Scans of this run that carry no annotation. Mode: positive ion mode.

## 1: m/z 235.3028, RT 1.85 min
[119.0608,106]
[131.0440,248]
[142.1256,98]
[144.0392,173]
[147.1346,230]
[151.0258,149]
[157.0909,297]
[159.0979,1000]
[161.0799,139]
[175.0563,541]
[176.1137,224]
[178.9578,115]
[179.1128,127]
[185.0800,334]
[189.0402,537]
[189.1942,77]
[191.1021,679]
[193.0810,146]
[203.0456,479]
[207.0573,265]
[215.9475,73]
[217.0641,140]

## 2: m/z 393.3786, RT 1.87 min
[134.1111,191]
[141.0412,153]
[148.9833,194]
[248.9879,150]
[265.1262,143]
[267.1324,320]
[268.1625,1000]
[269.1974,192]
[322.3438,262]
[323.1694,142]
[335.2116,137]
[349.7562,131]
[363.9450,188]
[370.8648,133]
[371.3604,181]
[373.3716,152]
[374.2989,210]
[375.9904,148]
[376.4500,135]
[377.2533,270]
[380.0469,128]
[391.3973,142]

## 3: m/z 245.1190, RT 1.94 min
[120.0456,1000]
[145.0531,63]
[147.0528,96]
[156.9896,115]
[168.9596,87]
[171.9279,63]
[172.1425,96]
[184.0846,91]
[185.0529,68]
[185.9367,100]
[186.2285,203]
[195.0841,88]
[197.1356,90]
[198.9590,84]
[200.1336,87]
[203.0843,154]
[215.1183,66]
[217.0746,958]
[225.0605,281]
[226.0093,101]
[227.1167,67]
[235.0222,76]

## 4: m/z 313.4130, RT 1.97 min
[102.9594,133]
[109.1155,388]
[123.1069,315]
[133.0548,807]
[134.1744,149]
[145.0966,192]
[163.0630,502]
[165.0768,175]
[223.9297,194]
[238.2094,126]
[251.1321,186]
[251.8985,226]
[257.2298,1000]
[271.7402,138]
[275.0218,205]
[290.6791,177]
[294.1144,163]
[295.0527,353]
[295.2127,258]
[296.3217,134]
[297.2919,132]
[305.8033,146]

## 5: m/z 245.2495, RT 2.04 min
[105.1374,64]
[115.9599,64]
[120.0937,911]
[131.0732,60]
[133.0529,65]
[140.0213,53]
[159.0065,79]
[160.9278,57]
[185.1780,170]
[187.1782,93]
[189.0533,63]
[192.9278,58]
[198.8038,278]
[199.9924,262]
[205.2405,63]
[206.0523,131]
[216.0100,163]
[217.0421,1000]
[224.9651,351]
[225.2308,58]
[226.0864,94]
[228.2719,52]

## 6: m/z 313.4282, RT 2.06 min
[102.1129,216]
[123.1462,813]
[133.0850,403]
[135.0446,206]
[137.0852,497]
[145.0572,479]
[171.0429,224]
[201.2094,239]
[221.1401,482]
[240.1342,591]
[244.9286,394]
[251.0071,625]
[257.1786,1000]
[271.8480,393]
[271.9816,191]
[276.1156,308]
[277.1377,246]
[279.1152,195]
[293.8232,222]
[294.1655,239]
[296.0841,768]
[299.8661,361]

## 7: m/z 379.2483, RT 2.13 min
[180.9947,483]
[196.0531,425]
[212.0960,334]
[227.1720,219]
[234.2414,230]
[237.1527,497]
[239.1976,254]
[252.0519,280]
[252.2322,414]
[253.2694,229]
[287.1158,241]
[295.2097,229]
[305.1781,229]
[309.1442,316]
[317.0021,226]
[323.1179,419]
[327.9608,316]
[334.0662,1000]
[337.1290,454]
[337.8254,234]
[342.9623,303]
[367.1964,258]

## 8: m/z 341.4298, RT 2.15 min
[111.1052,264]
[137.1159,303]
[149.0216,252]
[153.1555,259]
[185.0845,233]
[191.1887,268]
[211.8968,332]
[235.9704,262]
[246.8031,202]
[248.0843,207]
[269.9277,192]
[284.1454,301]
[293.1472,225]
[294.0844,1000]
[295.8886,292]
[319.0479,410]
[321.8676,210]
[322.1260,434]
[324.7903,417]
[325.0272,191]
[326.7407,291]
[330.2411,354]

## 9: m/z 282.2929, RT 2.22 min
[109.1172,127]
[121.0903,442]
[135.1114,108]
[149.0753,200]
[155.9985,197]
[163.2057,252]
[165.0924,155]
[167.1371,109]
[186.9281,121]
[191.1251,180]
[193.2093,153]
[195.0115,112]
[220.9810,165]
[234.9306,179]
[245.1939,328]
[247.2082,1000]
[249.0852,124]
[259.8357,133]
[263.2031,608]
[264.0040,183]
[265.1610,869]
[266.2733,169]

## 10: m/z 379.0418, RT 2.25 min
[145.0576,388]
[157.0719,915]
[159.0331,985]
[177.1797,329]
[192.9601,556]
[195.0432,651]
[197.0877,377]
[251.1009,752]
[252.0617,406]
[252.2840,340]
[253.1179,530]
[269.0794,448]
[293.2067,520]
[332.0874,581]
[333.9663,427]
[334.1498,1000]
[339.0109,582]
[356.7093,508]
[359.9257,435]
[360.1865,559]
[361.1823,768]
[370.1155,549]

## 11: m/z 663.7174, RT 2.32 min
[480.7106,27]
[495.2722,214]
[496.2460,116]
[497.2517,25]
[551.2767,610]
[551.5472,41]
[552.3197,319]
[553.2834,63]
[574.4910,30]
[598.6787,43]
[599.8372,46]
[607.2920,1000]
[608.3852,358]
[615.8701,26]
[616.9041,29]
[622.7862,31]
[625.9354,27]
[626.2401,27]
[626.6950,37]
[628.9557,29]
[631.8656,41]
[647.2711,31]

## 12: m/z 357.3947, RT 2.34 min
[133.0508,1000]
[135.1047,147]
[145.1067,698]
[146.1156,157]
[163.0414,328]
[171.1522,168]
[251.0565,198]
[259.9594,227]
[265.2093,198]
[274.8032,271]
[275.8076,154]
[284.9283,158]
[311.1920,290]
[313.1412,608]
[328.0251,250]
[337.9373,186]
[338.1368,281]
[339.2174,696]
[339.9485,291]
[340.1772,284]
[342.8030,165]
[346.7720,244]

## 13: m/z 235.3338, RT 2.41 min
[119.1079,80]
[131.0769,180]
[133.0810,88]
[139.0820,80]
[144.0664,124]
[147.0239,150]
[153.0067,91]
[157.0476,285]
[159.0625,1000]
[161.0530,223]
[175.0673,563]
[176.1477,316]
[179.1876,106]
[185.0816,132]
[189.0889,740]
[191.0821,679]
[193.0501,277]
[202.1190,122]
[203.0385,403]
[207.1013,189]
[214.9616,77]
[216.9986,665]

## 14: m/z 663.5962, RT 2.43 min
[332.0993,31]
[369.2407,31]
[495.2217,242]
[496.2101,184]
[535.6886,44]
[551.2767,883]
[552.2598,547]
[553.3115,70]
[574.2324,37]
[583.7494,32]
[599.9019,29]
[602.7048,73]
[607.3054,1000]
[608.2603,275]
[609.1553,40]
[612.0529,37]
[616.7852,32]
[618.0713,39]
[618.8606,47]
[644.9102,31]
[649.2984,51]
[656.0544,30]

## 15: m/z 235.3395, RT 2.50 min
[117.0298,113]
[119.0416,111]
[131.0919,265]
[138.9870,228]
[147.0821,471]
[151.0241,138]
[157.0409,408]
[159.1429,873]
[161.1139,429]
[175.0637,736]
[176.1111,372]
[179.1662,127]
[185.0332,556]
[189.1177,1000]
[191.0396,893]
[193.0276,280]
[203.0668,651]
[207.0582,226]
[215.0594,95]
[216.9314,703]
[217.1324,504]
[217.9319,109]

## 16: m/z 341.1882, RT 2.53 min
[109.1175,499]
[135.0161,201]
[139.1286,526]
[175.1304,176]
[215.9594,247]
[232.9364,328]
[233.2080,206]
[247.1824,335]
[249.1240,181]
[254.9087,294]
[265.1071,499]
[282.2965,411]
[295.8970,186]
[297.3118,400]
[298.1274,332]
[305.2444,270]
[309.0216,318]
[322.1859,1000]
[322.9311,266]
[323.1378,190]
[328.3049,218]
[335.7099,286]

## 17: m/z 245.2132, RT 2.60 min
[120.0390,774]
[131.1300,158]
[137.0845,67]
[147.1153,114]
[153.1470,64]
[161.1579,131]
[175.0531,161]
[183.9904,61]
[185.0363,213]
[186.2127,379]
[189.0531,96]
[200.0006,164]
[202.0045,213]
[211.1156,85]
[215.0526,188]
[217.0740,1000]
[219.8875,104]
[225.0781,115]
[225.8656,74]
[226.9825,102]
[228.1158,189]
[240.7717,69]

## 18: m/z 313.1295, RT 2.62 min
[102.1064,252]
[109.1268,896]
[111.0670,212]
[113.0651,300]
[121.1568,272]
[123.1029,530]
[135.0425,498]
[145.0098,886]
[161.0840,257]
[164.1155,252]
[237.0722,325]
[239.1919,342]
[257.1558,1000]
[268.1181,257]
[268.2768,238]
[269.1737,338]
[286.3592,251]
[293.1601,522]
[294.0671,530]
[294.9843,243]
[295.1902,315]
[302.7574,306]

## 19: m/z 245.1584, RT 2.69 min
[102.0360,211]
[116.9593,85]
[120.0858,1000]
[160.0220,102]
[161.0770,117]
[166.9653,94]
[172.0530,92]
[186.1613,471]
[187.0100,130]
[187.1817,109]
[197.0205,159]
[198.2093,132]
[200.1776,86]
[207.0178,148]
[214.9878,231]
[217.0609,988]
[217.2416,99]
[225.0306,415]
[225.8251,113]
[226.9366,247]
[227.8657,90]
[242.0862,79]

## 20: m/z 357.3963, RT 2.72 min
[133.0811,1000]
[145.0541,302]
[163.1310,261]
[171.0904,264]
[188.9569,182]
[195.1335,191]
[207.0449,490]
[247.2388,134]
[250.9805,407]
[256.9879,146]
[265.1791,487]
[269.0911,535]
[275.8311,161]
[313.0962,492]
[314.1468,137]
[315.3058,159]
[322.2416,125]
[338.1777,128]
[338.8875,182]
[339.1967,979]
[339.7498,167]
[340.1430,131]

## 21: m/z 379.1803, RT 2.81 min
[181.1078,578]
[196.9966,461]
[209.0652,352]
[210.0846,390]
[251.1235,427]
[252.1432,692]
[253.1347,485]
[293.1572,468]
[315.0243,407]
[330.0413,398]
[331.9007,732]
[332.2645,359]
[333.8864,697]
[334.2555,1000]
[345.9830,438]
[355.8993,406]
[356.7102,410]
[357.4019,376]
[357.6533,471]
[359.0829,501]
[361.0771,470]
[362.2603,458]

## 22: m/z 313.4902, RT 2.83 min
[109.1477,464]
[116.1153,244]
[123.0159,552]
[133.0132,1000]
[137.1247,440]
[145.0614,247]
[151.0590,304]
[162.9993,244]
[195.0340,354]
[239.1752,244]
[248.9410,323]
[249.9593,348]
[256.0826,392]
[257.1017,409]
[262.8996,285]
[263.7734,634]
[288.8801,234]
[294.3249,240]
[295.1450,665]
[296.0024,475]
[296.2513,278]
[299.8142,315]

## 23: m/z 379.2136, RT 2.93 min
[157.0986,514]
[173.1153,324]
[195.1107,547]
[227.0112,350]
[237.0843,312]
[252.2067,290]
[253.0731,330]
[253.9822,610]
[269.1781,423]
[293.2796,260]
[294.8967,268]
[309.2455,280]
[332.0733,363]
[334.0875,1000]
[335.1768,313]
[339.6788,368]
[345.3656,335]
[355.0872,280]
[358.2886,397]
[360.1642,437]
[362.2551,390]
[362.9724,858]

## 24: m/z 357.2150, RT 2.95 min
[133.0533,1000]
[145.0261,715]
[163.1141,215]
[167.0123,120]
[171.0309,124]
[177.1052,146]
[189.0527,304]
[195.0266,159]
[207.0480,339]
[239.1028,169]
[247.0443,150]
[251.1185,211]
[263.1625,148]
[265.2825,224]
[269.0728,402]
[297.0208,152]
[313.1309,278]
[314.1563,222]
[327.1931,210]
[337.1744,394]
[339.1006,276]
[339.8546,120]

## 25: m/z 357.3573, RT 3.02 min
[133.0902,904]
[145.0550,1000]
[163.1487,202]
[177.0048,147]
[189.0629,207]
[189.9933,124]
[195.0462,238]
[207.0554,264]
[207.9765,80]
[247.0592,72]
[251.1353,384]
[252.0996,67]
[265.1805,97]
[269.1282,341]
[295.0797,88]
[310.0681,95]
[312.1583,179]
[313.1468,292]
[314.1370,101]
[336.1762,62]
[337.1256,107]
[339.2809,344]

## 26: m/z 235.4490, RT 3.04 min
[119.0051,112]
[126.0159,78]
[131.0229,479]
[135.0577,75]
[138.9944,157]
[144.0573,156]
[147.1060,541]
[151.0161,117]
[157.0623,499]
[159.0633,1000]
[161.1454,293]
[165.0188,72]
[175.0274,433]
[176.0573,325]
[185.0508,378]
[189.0860,854]
[191.1281,923]
[192.9326,100]
[203.0392,696]
[207.1109,281]
[211.8516,79]
[217.0151,193]

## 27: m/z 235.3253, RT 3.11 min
[116.9883,83]
[119.1274,121]
[131.0511,153]
[135.1235,86]
[139.0615,154]
[147.1319,266]
[157.0553,439]
[159.1170,1000]
[175.0787,572]
[176.1263,490]
[178.0166,82]
[185.0380,382]
[185.2208,102]
[189.1093,719]
[191.1131,855]
[193.0541,171]
[202.0307,102]
[203.0266,418]
[207.0884,209]
[214.9994,111]
[215.8401,91]
[217.0854,165]

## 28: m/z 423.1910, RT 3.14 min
[183.9601,436]
[225.8028,619]
[243.1496,499]
[295.2635,486]
[313.1156,524]
[335.6783,692]
[351.8837,523]
[364.8568,876]
[375.1160,705]
[378.9536,795]
[380.0135,828]
[381.8658,471]
[382.2291,587]
[389.7727,474]
[397.9913,422]
[404.1411,879]
[405.1510,1000]
[406.1100,564]
[407.1424,411]
[407.6780,435]
[413.4926,455]
[417.7407,436]

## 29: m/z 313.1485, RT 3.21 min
[109.0955,160]
[132.9881,285]
[137.0861,143]
[145.0666,1000]
[146.1827,136]
[151.0504,139]
[173.0214,99]
[177.0146,283]
[188.0059,444]
[195.0586,101]
[207.1152,272]
[226.1011,174]
[237.9928,131]
[251.0656,333]
[252.0531,107]
[254.0530,127]
[257.2047,122]
[269.1118,261]
[270.7275,105]
[293.1827,302]
[298.8921,116]
[306.9647,109]

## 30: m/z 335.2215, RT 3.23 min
[150.9628,280]
[183.9529,493]
[188.0195,381]
[207.0529,270]
[227.0852,365]
[235.2717,316]
[249.9808,342]
[257.2944,308]
[263.9281,251]
[288.8996,231]
[289.7716,333]
[293.9603,388]
[311.8271,390]
[313.9889,935]
[315.1177,706]
[316.0681,1000]
[316.9396,807]
[318.0226,537]
[318.9946,229]
[319.3062,359]
[319.7954,245]
[331.3300,287]

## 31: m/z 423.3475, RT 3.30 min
[239.1342,337]
[240.2717,156]
[272.9889,190]
[297.0933,180]
[308.1341,293]
[313.3176,151]
[315.7414,266]
[334.1199,239]
[336.1116,349]
[357.0532,227]
[362.1798,245]
[378.0931,201]
[379.1633,1000]
[381.2167,177]
[382.0049,217]
[389.0533,254]
[394.1781,161]
[404.3221,186]
[405.0940,440]
[405.9148,215]
[412.8359,157]
[416.2095,201]

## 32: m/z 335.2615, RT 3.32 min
[151.0826,239]
[175.9940,385]
[181.9595,224]
[219.2000,219]
[226.9054,193]
[233.0844,165]
[234.9279,166]
[266.0048,169]
[270.9787,189]
[277.9739,214]
[280.0078,221]
[290.2780,238]
[299.1296,252]
[313.0235,175]
[314.1286,245]
[314.7120,266]
[315.2116,352]
[316.0223,485]
[317.0054,1000]
[322.8081,214]
[323.7734,186]
[332.3136,596]

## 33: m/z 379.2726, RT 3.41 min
[133.0497,261]
[159.0778,417]
[195.1760,463]
[252.1363,322]
[271.0979,308]
[278.9337,382]
[279.2132,283]
[293.1212,285]
[309.3646,363]
[315.2341,448]
[315.8032,279]
[325.8030,308]
[332.1645,524]
[332.8345,271]
[334.0717,295]
[340.3671,344]
[351.1468,263]
[353.2421,345]
[359.0811,1000]
[360.1944,328]
[360.8583,581]
[362.2862,273]

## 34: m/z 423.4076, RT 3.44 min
[156.8657,175]
[291.1488,175]
[317.2092,206]
[318.1469,199]
[335.0686,192]
[336.2039,300]
[351.0798,161]
[357.1414,158]
[377.3051,175]
[379.1419,1000]
[380.2065,161]
[380.9331,240]
[381.2065,164]
[385.8987,161]
[390.8969,157]
[393.0844,195]
[399.4594,159]
[403.6744,197]
[404.1155,512]
[405.2261,329]
[406.0940,220]
[419.1475,235]

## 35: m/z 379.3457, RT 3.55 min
[130.9281,444]
[171.0736,514]
[177.1156,534]
[195.0933,707]
[213.0844,430]
[215.0220,432]
[230.1159,393]
[253.2331,588]
[283.0284,1000]
[300.9594,419]
[315.0715,547]
[325.9084,604]
[334.0922,791]
[337.8968,495]
[339.0842,414]
[341.0851,536]
[359.2093,680]
[359.9342,907]
[360.1733,448]
[361.0560,742]
[362.2435,392]
[363.0135,492]

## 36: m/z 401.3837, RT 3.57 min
[133.0685,1000]
[134.1483,57]
[145.0395,533]
[146.0180,57]
[151.0049,57]
[163.0485,125]
[177.0116,442]
[189.0285,482]
[195.0990,297]
[207.0626,333]
[215.0448,169]
[221.0447,88]
[239.0562,153]
[251.0915,342]
[252.1819,67]
[295.1093,377]
[313.1694,666]
[314.1000,61]
[339.1564,159]
[357.1600,557]
[358.1979,81]
[383.1355,136]

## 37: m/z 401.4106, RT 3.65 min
[131.0603,51]
[133.0773,1000]
[134.0026,37]
[145.0573,604]
[151.1113,48]
[163.0841,96]
[177.0272,398]
[189.0260,366]
[195.0724,316]
[207.0278,248]
[215.1344,279]
[221.0789,64]
[239.0605,168]
[240.0454,42]
[251.1344,396]
[295.1070,349]
[313.0952,723]
[314.2214,42]
[339.1298,241]
[357.1659,544]
[358.1089,78]
[383.1609,104]

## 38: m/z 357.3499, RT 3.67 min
[101.0226,42]
[133.0922,1000]
[134.1518,64]
[145.0502,441]
[151.0912,69]
[163.0222,208]
[171.0594,46]
[177.0745,201]
[188.8283,123]
[189.0300,178]
[195.0911,112]
[196.0831,41]
[207.0660,182]
[215.0727,87]
[251.0667,414]
[252.0168,47]
[269.1545,240]
[295.1052,179]
[313.1410,232]
[337.2730,30]
[339.1080,133]
[340.1767,29]

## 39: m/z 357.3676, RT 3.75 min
[101.1120,97]
[133.0937,1000]
[145.0665,469]
[146.0502,66]
[149.1779,43]
[163.0252,139]
[171.0899,211]
[177.0403,195]
[188.9838,313]
[195.0622,138]
[207.0214,252]
[215.1175,130]
[251.0490,483]
[269.0383,65]
[269.2676,55]
[283.0844,40]
[295.1084,48]
[313.1462,307]
[314.1813,70]
[338.0590,59]
[339.1795,138]
[340.0924,59]

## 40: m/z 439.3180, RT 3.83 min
[231.0232,132]
[263.0217,296]
[289.1025,253]
[307.0170,573]
[324.9281,126]
[333.1592,140]
[351.0375,702]
[352.0816,133]
[364.9280,127]
[376.9972,208]
[379.0725,239]
[391.8974,142]
[393.8386,162]
[395.1023,1000]
[403.8968,131]
[408.0843,116]
[410.3966,176]
[421.2323,480]
[422.0812,473]
[428.2407,117]
[428.9192,148]
[437.3748,167]

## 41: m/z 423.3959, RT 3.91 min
[170.9279,133]
[199.0214,79]
[218.9283,106]
[228.0210,137]
[229.2403,99]
[242.0846,109]
[259.1470,208]
[273.1035,305]
[274.9280,286]
[292.1467,121]
[300.9591,228]
[334.3020,287]
[347.9905,153]
[349.0855,131]
[359.9280,90]
[361.9593,212]
[379.1400,1000]
[388.9906,122]
[393.0247,105]
[403.0758,161]
[404.9594,144]
[407.2089,119]

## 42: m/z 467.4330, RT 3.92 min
[217.0543,84]
[279.1776,62]
[301.1780,94]
[305.0844,51]
[335.1237,90]
[361.1869,81]
[379.1548,230]
[404.9281,148]
[405.3639,107]
[407.8663,55]
[417.3964,70]
[423.1992,1000]
[424.1464,610]
[426.9654,162]
[429.1781,78]
[446.2740,55]
[447.1940,296]
[447.6538,57]
[448.2285,338]
[449.1916,256]
[451.2232,182]
[458.4915,62]

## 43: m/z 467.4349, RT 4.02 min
[215.2096,73]
[256.9591,44]
[259.0218,80]
[261.0374,114]
[273.0847,27]
[284.0533,84]
[317.1432,183]
[320.1847,44]
[361.1308,133]
[376.1469,120]
[379.1901,355]
[405.1211,196]
[419.9276,47]
[423.1776,1000]
[424.1429,176]
[430.0545,30]
[447.2404,89]
[448.4079,53]
[449.2097,74]
[449.7102,44]
[450.3026,31]
[451.0532,186]

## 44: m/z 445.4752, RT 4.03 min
[133.0749,1000]
[145.1092,380]
[163.0325,70]
[171.0895,135]
[177.0484,715]
[189.0672,229]
[195.0891,161]
[207.0015,163]
[215.0551,322]
[221.0347,121]
[239.0873,247]
[251.1013,489]
[252.1506,67]
[269.0949,69]
[295.1288,394]
[313.0644,80]
[339.1046,276]
[357.1758,753]
[383.0986,152]
[401.1717,680]
[402.2456,84]
[427.2311,170]

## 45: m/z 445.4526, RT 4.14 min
[133.0385,1000]
[145.0239,554]
[163.0508,99]
[171.1646,86]
[177.0385,523]
[188.9511,255]
[195.0556,231]
[196.0800,74]
[207.0891,162]
[215.0208,364]
[221.0457,340]
[231.0887,83]
[232.9544,112]
[239.0790,499]
[251.0901,570]
[295.1257,426]
[339.1204,281]
[357.1066,431]
[383.1285,131]
[401.1646,533]
[402.1862,76]
[427.1496,165]

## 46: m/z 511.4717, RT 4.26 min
[186.0216,55]
[229.0844,214]
[259.1150,45]
[273.9905,253]
[301.0830,54]
[304.0198,64]
[317.1782,218]
[335.0364,249]
[337.0224,166]
[361.0743,290]
[380.1151,96]
[384.1451,34]
[405.2091,84]
[423.1571,749]
[424.0843,38]
[449.2309,1000]
[450.2716,95]
[467.2442,833]
[467.8967,137]
[468.2019,803]
[490.7722,362]
[493.2126,52]

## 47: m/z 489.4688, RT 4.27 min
[145.0172,289]
[170.9373,97]
[177.0744,602]
[188.8143,92]
[189.0865,368]
[194.9705,169]
[207.1119,152]
[215.0557,304]
[221.0112,287]
[239.1158,635]
[251.0987,260]
[283.1678,160]
[295.1271,541]
[296.1038,154]
[339.1581,369]
[357.1584,84]
[383.1223,234]
[401.1989,699]
[402.1937,104]
[445.2143,1000]
[446.2310,98]
[471.1069,205]

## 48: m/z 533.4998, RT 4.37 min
[177.0356,790]
[189.0474,951]
[195.0618,431]
[215.0667,868]
[220.7618,248]
[221.1435,248]
[231.1152,214]
[233.0739,376]
[239.1353,523]
[258.8917,282]
[277.0492,261]
[283.0957,531]
[295.1080,527]
[339.1074,408]
[339.4057,228]
[383.1346,547]
[427.1948,248]
[428.1409,379]
[445.2169,763]
[446.1841,489]
[489.1288,1000]
[516.1469,231]

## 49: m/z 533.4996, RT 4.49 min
[177.0758,798]
[195.0906,220]
[207.0438,272]
[215.0459,588]
[221.0855,715]
[233.0541,481]
[239.1618,519]
[251.0584,322]
[259.0657,481]
[277.0634,345]
[283.1162,1000]
[295.1627,619]
[327.1970,278]
[339.2078,482]
[383.1347,264]
[401.2176,256]
[427.2415,415]
[445.1762,365]
[446.2346,218]
[489.2153,924]
[490.2813,347]
[515.2220,589]

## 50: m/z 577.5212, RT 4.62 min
[177.0370,1000]
[215.1321,554]
[221.0395,462]
[233.0249,323]
[239.0640,544]
[283.1501,591]
[295.1403,286]
[326.9280,188]
[327.1202,215]
[339.0482,377]
[372.1471,204]
[383.1307,603]
[397.1650,198]
[401.1622,252]
[427.2228,215]
[445.2774,212]
[471.1865,181]
[489.1430,658]
[489.3306,200]
[515.2012,247]
[533.2754,712]
[559.2617,465]

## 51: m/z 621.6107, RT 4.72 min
[176.9778,182]
[215.0643,153]
[221.1450,261]
[233.9055,234]
[239.0210,299]
[239.2323,135]
[259.1750,376]
[283.2295,208]
[339.1085,305]
[357.1164,161]
[383.1743,234]
[401.1058,156]
[427.2425,507]
[444.6779,148]
[445.3852,152]
[471.1128,402]
[476.9596,201]
[533.3357,778]
[577.2445,1000]
[578.2095,217]
[603.1390,339]
[604.8348,177]

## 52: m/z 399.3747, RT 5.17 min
[133.0693,1000]
[145.0794,176]
[177.0832,433]
[192.0430,405]
[213.8440,240]
[214.0708,334]
[236.0659,314]
[258.0715,196]
[265.0535,164]
[267.8329,196]
[280.9603,158]
[295.0840,181]
[302.1632,225]
[309.0939,239]
[327.1310,337]
[339.1556,252]
[355.2072,404]
[363.0032,177]
[371.1274,235]
[377.1762,409]
[383.2503,178]
[389.1427,321]

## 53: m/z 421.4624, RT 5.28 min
[133.0775,562]
[145.0087,205]
[177.0688,521]
[192.1239,212]
[195.0818,416]
[214.0421,627]
[236.1062,455]
[239.0887,284]
[258.0636,236]
[270.0696,1000]
[279.0235,554]
[283.1110,383]
[288.0334,565]
[295.1713,213]
[327.1648,672]
[371.1251,368]
[377.1301,222]
[393.9907,206]
[399.1198,389]
[403.1504,223]
[411.1951,607]
[413.0238,242]

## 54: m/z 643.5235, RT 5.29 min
[291.0333,436]
[374.0563,213]
[374.9195,141]
[375.1245,319]
[376.0666,773]
[465.9906,93]
[485.4930,96]
[493.1713,88]
[508.5277,119]
[511.1805,244]
[546.0794,256]
[555.2479,141]
[564.5696,141]
[581.1864,150]
[599.1918,546]
[606.2362,99]
[624.0435,248]
[624.2679,113]
[624.9923,124]
[625.2059,173]
[625.9276,1000]
[626.9583,276]

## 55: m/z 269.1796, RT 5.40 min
[111.0937,140]
[139.0269,68]
[141.0186,401]
[147.0735,64]
[163.0724,90]
[165.0957,245]
[175.1143,96]
[177.0580,58]
[179.0734,90]
[181.0836,144]
[191.0229,67]
[195.0674,89]
[205.0746,147]
[207.0600,536]
[209.0735,580]
[210.0263,59]
[219.0461,224]
[223.1022,129]
[225.0599,317]
[233.0797,296]
[251.0705,1000]
[252.0659,85]

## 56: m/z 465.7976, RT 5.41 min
[133.1396,150]
[177.1700,257]
[225.0839,183]
[236.0708,274]
[239.1340,147]
[258.1022,208]
[296.0000,147]
[338.0048,168]
[353.9887,153]
[355.0972,250]
[371.3478,158]
[381.9730,246]
[382.8846,211]
[388.0965,147]
[401.0653,280]
[415.1617,421]
[419.2228,161]
[446.1325,515]
[447.1999,1000]
[448.0974,458]
[449.0387,233]
[455.1778,560]

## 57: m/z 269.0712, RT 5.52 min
[139.0425,430]
[141.0648,296]
[147.1170,82]
[161.0936,99]
[165.0546,163]
[175.1017,112]
[177.0769,103]
[181.0793,365]
[185.0517,318]
[191.0780,207]
[193.0704,99]
[195.0706,114]
[205.0562,356]
[207.0807,1000]
[208.0985,140]
[209.0897,417]
[219.0582,326]
[223.0654,107]
[225.0865,150]
[233.0663,192]
[237.0584,155]
[251.0743,458]

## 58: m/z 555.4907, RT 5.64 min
[277.0948,71]
[285.8969,87]
[289.0607,1000]
[289.9935,168]
[345.1480,80]
[371.9594,112]
[397.1781,86]
[450.1559,95]
[469.0311,72]
[491.0429,72]
[502.0224,84]
[503.2747,75]
[505.5392,90]
[511.1534,298]
[511.3008,104]
[514.8744,84]
[521.9458,151]
[524.4383,159]
[536.2889,167]
[537.2438,174]
[538.0635,143]
[545.9618,81]

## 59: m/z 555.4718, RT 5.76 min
[280.8974,247]
[289.0585,839]
[294.9287,272]
[301.2693,257]
[327.0529,291]
[387.0870,215]
[405.0656,279]
[467.1909,240]
[477.1165,330]
[479.9616,217]
[493.2758,217]
[496.1385,234]
[497.8646,251]
[509.1924,238]
[511.1844,1000]
[513.3000,247]
[517.5386,448]
[519.9930,438]
[520.8346,454]
[521.5469,217]
[526.1168,433]
[537.1344,906]

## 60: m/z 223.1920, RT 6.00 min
[125.1470,41]
[129.0521,38]
[144.9966,40]
[147.0964,58]
[151.0620,42]
[161.0695,38]
[173.0223,46]
[175.0351,33]
[177.0377,33]
[178.0454,23]
[179.0707,37]
[181.0316,1000]
[185.1192,37]
[190.9641,54]
[193.1717,25]
[195.9906,21]
[203.1090,97]
[205.0322,165]

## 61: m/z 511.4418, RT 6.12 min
[256.1155,171]
[274.1410,239]
[325.0730,209]
[378.0657,474]
[405.0794,186]
[424.2637,492]
[449.2899,627]
[451.0058,189]
[465.5546,199]
[467.1753,472]
[474.0600,781]
[475.1088,587]
[475.3043,328]
[476.2042,190]
[488.2505,239]
[492.1374,573]
[492.3286,229]
[492.9852,268]
[493.2300,553]
[495.2459,1000]
[500.9933,196]
[503.4783,301]

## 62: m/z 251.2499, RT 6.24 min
[110.9857,33]
[131.1056,30]
[139.0223,1000]
[145.0843,106]
[149.0604,28]
[159.1623,22]
[161.0183,43]
[165.0760,35]
[173.0454,92]
[175.1157,26]
[177.1227,165]
[189.0673,184]
[190.9577,40]
[201.0452,30]
[205.1006,228]
[207.0498,30]
[221.0615,570]
[233.0759,367]
[234.0661,23]

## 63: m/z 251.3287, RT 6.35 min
[111.0792,156]
[139.0276,1000]
[145.0440,196]
[149.0946,120]
[161.0243,146]
[163.0435,175]
[167.0187,541]
[168.0098,651]
[169.0661,72]
[173.0249,175]
[174.0272,92]
[177.1006,149]
[180.9867,97]
[189.0209,152]
[191.0186,193]
[193.0459,255]
[205.0667,491]
[208.1128,68]
[209.1208,833]
[210.1257,74]
[218.0328,81]
[233.0580,470]

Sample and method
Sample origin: Fungi
Acquired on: amaZon X
Preparation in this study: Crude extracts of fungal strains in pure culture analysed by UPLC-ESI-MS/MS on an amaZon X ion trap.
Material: crude extract of pure fungal culture
Setting: root endosphere isolate
Method: UPLC-ESI-MS/MS, amaZon X
Title: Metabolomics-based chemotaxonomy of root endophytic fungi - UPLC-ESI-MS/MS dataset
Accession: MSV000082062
